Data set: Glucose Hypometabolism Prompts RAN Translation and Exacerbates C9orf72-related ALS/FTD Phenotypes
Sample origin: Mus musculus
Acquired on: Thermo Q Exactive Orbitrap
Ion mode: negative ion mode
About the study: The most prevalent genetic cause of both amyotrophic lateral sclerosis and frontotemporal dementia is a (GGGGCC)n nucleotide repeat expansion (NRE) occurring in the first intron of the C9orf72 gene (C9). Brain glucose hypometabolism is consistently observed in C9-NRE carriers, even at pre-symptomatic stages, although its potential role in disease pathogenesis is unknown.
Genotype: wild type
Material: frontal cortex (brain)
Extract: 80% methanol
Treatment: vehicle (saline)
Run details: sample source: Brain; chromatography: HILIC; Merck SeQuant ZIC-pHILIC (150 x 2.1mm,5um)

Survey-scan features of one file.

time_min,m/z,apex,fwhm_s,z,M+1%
11.83,94.030,4.9e4,28,-,-
11.83,166.054,4.6e4,18,-,-
11.83,181.014,4.5e4,9,-,-
11.83,415.041,3.1e4,7,-,-
11.85,337.041,6.4e4,6,-,-
11.85,388.010,3.4e4,6,-,-
11.85,139.040,3.2e4,15,-,-
11.87,221.060,1.5e5,9,-,-
11.89,368.036,1.9e5,7,-,-
11.91,190.015,2.7e5,13,-,-
11.91,71.014,2.6e5,16,-,-
11.91,426.042,1.1e5,8,-,-
11.91,228.028,1.1e5,22,-,-
11.91,152.035,7.0e4,24,-,-
11.93,418.075,1.3e5,11,-,-
11.93,116.007,1.1e5,10,-,-
11.95,157.014,1.0e5,18,-,-
11.97,196.023,2.4e5,17,-,-
11.97,427.066,1.2e5,10,-,-
11.97,173.738,9.8e4,14,-,-
11.99,130.055,1.4e5,8,-,-
11.99,252.017,1.1e5,7,-,-
11.99,272.017,5.0e4,13,-,-
11.99,130.011,4.2e4,11,-,-
11.99,131.048,4.1e4,13,-,-
12.01,498.077,2.3e5,13,-,-
12.01,70.030,1.6e5,16,-,-
12.01,173.794,1.3e5,13,-,-
12.01,182.012,1.2e5,8,-,-
12.01,273.966,1.1e5,11,-,-
12.01,520.060,4.5e4,8,-,-
12.03,385.128,7.6e4,17,-,-
12.03,373.044,6.4e4,7,-,-
12.03,86.025,5.4e4,11,-,-
12.03,272.008,5.3e4,10,-,-
12.05,120.038,2.5e5,18,-,-
12.05,174.289,1.3e5,6,-,-
12.07,387.044,1.2e5,14,-,-
12.07,96.993,1.0e5,13,-,-
12.09,568.101,1.2e5,13,-,-
12.09,139.004,7.1e4,332,-,-
12.11,141.030,7.2e4,22,-,-
12.11,131.090,6.1e4,59,-,-
12.13,154.014,2.7e5,33,-,-
12.13,623.051,1.3e5,10,-,-
12.13,174.024,1.2e5,10,-,-
12.13,613.139,1.1e5,10,-,-
12.13,259.022,1.0e5,9,-,-
12.13,162.020,9.3e4,333,-,-
12.13,113.055,4.8e4,9,-,-
12.13,258.038,4.7e4,12,-,-
12.13,101.061,4.6e4,262,-,-
12.13,221.060,4.3e4,4,-,-
12.15,156.912,6.8e4,15,-,-
12.15,216.013,6.8e4,6,-,-
12.15,156.005,5.7e4,19,-,-
12.15,374.002,5.0e4,5,-,-
12.15,167.035,4.9e4,17,-,-
12.15,119.025,4.2e4,10,-,-
12.15,257.176,4.1e4,16,-,-
12.15,503.999,3.6e4,6,-,-
12.17,118.051,8.6e4,154,-,-
12.17,642.083,4.3e4,5,-,-
12.17,182.045,4.3e4,9,-,-
12.17,393.053,4.1e4,6,-,-
12.17,132.038,4.0e4,10,-,-
12.17,163.040,3.8e4,6,-,-
12.17,448.004,3.8e4,10,-,-
12.19,239.034,1.6e5,11,-,-
12.19,344.038,1.6e5,11,-,-
12.19,187.025,6.4e4,9,-,-
12.19,141.019,5.4e4,9,-,-
12.19,164.071,4.7e4,329,-,-
12.19,278.026,4.6e4,7,-,-
12.19,87.020,3.9e4,16,-,-
12.19,260.089,3.8e4,10,-,-
12.19,215.993,3.5e4,19,-,-
12.19,154.062,3.3e4,10,-,-
12.19,450.948,3.2e4,6,-,-
12.19,261.072,2.9e4,9,-,-
12.21,302.533,2.5e5,14,2,21
12.21,168.990,1.3e5,12,-,-
12.21,201.025,1.2e5,16,-,-
12.21,390.981,5.7e4,6,-,-
12.21,173.056,4.9e4,303,-,-
12.21,174.992,4.9e4,14,-,-
12.21,260.023,3.5e4,7,-,-
12.21,218.030,3.2e4,10,-,-
12.21,179.034,3.1e4,16,-,-
12.21,239.140,3.0e4,7,-,-
12.21,468.958,2.7e4,7,-,-
12.21,127.076,2.4e4,7,-,-
12.23,172.958,1.7e5,16,-,-
12.23,384.078,1.6e5,16,1,18
12.23,522.087,1.2e5,7,-,-
12.23,233.030,8.0e4,65,-,-
12.23,71.014,7.4e4,8,-,-
12.23,232.979,6.6e4,16,-,-
12.23,125.900,5.8e4,17,-,-
12.23,372.970,5.7e4,6,-,-
12.23,166.054,5.4e4,15,-,-
12.23,185.081,5.3e4,14,-,-
12.23,544.070,4.8e4,5,-,-
12.23,467.034,4.3e4,9,-,-
12.23,173.082,3.7e4,15,-,-
12.23,618.085,3.5e4,9,-,-
12.23,803.104,3.4e4,6,-,-
12.23,122.033,3.4e4,8,-,-
12.23,165.030,2.8e4,11,-,-
12.23,89.002,2.5e4,10,-,-
12.23,163.014,2.3e4,6,-,-
12.26,122.025,1.8e5,44,-,-
12.26,173.977,1.5e5,4,-,-
12.26,628.055,7.0e4,7,-,-
12.26,504.077,3.1e4,10,-,-
12.26,92.975,2.2e4,7,-,-
12.26,313.004,2.1e4,6,-,-
12.28,207.051,1.5e5,333,-,-
12.28,231.027,9.4e4,10,-,-
12.28,85.029,9.0e4,30,-,-
12.28,369.021,7.6e4,6,-,-
12.28,401.057,4.2e4,9,-,-
12.28,128.040,4.1e4,40,-,-
12.28,119.039,4.0e4,47,-,-
12.28,194.906,3.1e4,7,-,-
12.28,138.031,3.0e4,8,-,-
12.28,383.046,2.9e4,6,-,-
12.28,128.072,2.8e4,66,-,-
12.28,203.067,2.7e4,6,-,-
12.28,139.040,2.4e4,6,-,-
12.28,205.071,2.2e4,11,-,-
12.28,132.982,2.2e4,9,-,-
12.28,178.050,2.2e4,15,-,-
12.28,129.092,2.1e4,9,-,-
12.30,331.984,2.1e5,5,-,-
12.30,421.039,6.8e4,6,-,-
12.30,293.999,6.0e4,4,-,-
12.30,165.040,5.7e4,17,-,-
12.30,419.068,3.4e4,5,-,-
12.30,186.040,3.3e4,6,-,-
12.30,83.014,2.7e4,25,-,-
12.30,427.053,2.3e4,5,-,-
12.30,185.057,2.0e4,11,-,-
12.30,134.025,2.0e4,8,-,-
12.30,128.010,2.0e4,13,-,-
12.30,163.004,1.9e4,13,-,-
12.30,143.046,1.9e4,11,-,-
12.32,459.031,7.4e4,14,-,-
12.32,159.030,6.7e4,23,-,-
12.32,253.050,6.7e4,11,-,-
12.32,202.035,6.5e4,10,-,-
12.32,439.049,4.6e4,6,-,-
12.32,577.058,3.3e4,6,-,-
12.32,421.005,2.8e4,9,-,-
12.32,437.033,2.7e4,8,-,-
12.32,166.014,2.7e4,10,-,-
12.32,128.071,2.7e4,5,-,-
12.32,447.035,2.6e4,6,-,-
12.34,402.994,1.8e5,5,-,-
12.34,542.993,7.6e4,9,-,-
12.34,189.004,5.2e4,43,-,-
12.34,266.967,4.7e4,6,-,-
12.34,184.061,4.2e4,10,-,-
12.34,640.970,4.2e4,6,-,-
12.34,314.993,3.5e4,20,-,-
12.34,99.020,3.0e4,51,-,-
12.34,254.034,3.0e4,10,-,-
12.34,296.982,2.5e4,6,-,-
12.34,704.051,2.3e4,8,-,-
12.34,135.020,2.2e4,15,-,-
12.34,138.056,1.9e4,15,-,-
12.36,369.994,1.6e5,10,-,-
12.36,176.926,7.0e4,10,-,-
12.36,117.055,5.9e4,25,-,-
12.36,523.998,5.7e4,11,-,-
12.36,386.973,5.0e4,8,-,-
12.36,652.755,4.7e4,20,-,-
12.36,268.983,3.8e4,18,-,-
12.36,334.974,3.7e4,13,-,-
12.36,89.021,3.5e4,50,-,-
12.36,172.061,3.2e4,8,-,-
12.36,193.035,3.0e4,14,-,-
12.36,125.047,2.9e4,20,-,-
12.36,446.947,2.6e4,10,-,-
12.36,161.009,2.5e4,11,-,-
12.36,255.912,2.4e4,9,-,-
12.36,291.027,2.2e4,13,-,-
12.38,96.944,2.1e5,6,-,-
12.38,96.994,2.0e5,6,-,-
12.38,194.873,1.3e5,5,-,-
12.38,237.988,1.2e5,11,-,-
12.38,448.910,7.5e4,11,-,-
12.38,286.981,4.8e4,9,-,-
12.38,147.020,4.7e4,24,-,-
12.38,138.980,3.5e4,11,-,-
12.38,167.046,3.1e4,46,-,-
12.38,348.970,2.7e4,8,-,-
12.38,142.998,2.4e4,46,-,-
12.40,158.925,1.5e5,14,-,-
12.40,134.943,1.2e5,14,-,-
